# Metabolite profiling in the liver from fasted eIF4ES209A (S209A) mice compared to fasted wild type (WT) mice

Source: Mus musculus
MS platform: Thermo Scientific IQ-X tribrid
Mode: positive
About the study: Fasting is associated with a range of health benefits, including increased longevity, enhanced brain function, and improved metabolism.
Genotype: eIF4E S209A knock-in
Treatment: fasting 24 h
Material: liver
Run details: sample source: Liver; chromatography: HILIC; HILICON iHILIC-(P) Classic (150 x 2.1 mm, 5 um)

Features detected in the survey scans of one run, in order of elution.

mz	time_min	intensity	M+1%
214.100	3.80	1.2e5	-
173.081	3.80	1.2e5	-
217.119	3.80	1.1e5	-
451.212	3.80	1.1e5	-
269.262	3.80	9.4e4	-
85.029	3.80	6.7e4	-
239.149	3.80	4.0e4	-
402.359	3.80	3.9e4	-
461.182	3.83	1.9e5	20
136.056	3.83	9.0e4	-
245.096	3.83	8.4e4	-
822.944	3.83	6.7e4	110
148.061	3.83	6.3e4	-
699.164	3.83	4.5e4	-
146.027	3.83	3.9e4	-
266.089	3.85	2.0e5	-
284.099	3.85	2.0e5	-
330.026	3.85	1.5e5	-
238.094	3.85	1.3e5	-
744.183	3.85	1.1e5	-
332.025	3.85	9.2e4	-
180.102	3.85	8.9e4	-
439.102	3.85	7.8e4	-
266.954	3.85	7.6e4	-
265.104	3.85	5.9e4	-
178.073	3.85	5.0e4	-
234.134	3.85	4.9e4	-
112.051	3.88	4.0e5	-
210.134	3.88	3.1e5	9
258.109	3.88	2.0e5	-
304.212	3.88	1.9e5	23
310.129	3.88	1.8e5	-
358.223	3.88	7.8e4	-
137.059	3.90	3.2e5	-
215.139	3.90	2.2e5	-
347.150	3.90	1.4e5	-
401.115	3.90	6.8e4	-
138.055	3.90	5.2e4	-
268.063	3.90	4.9e4	-
100.039	3.90	4.6e4	-
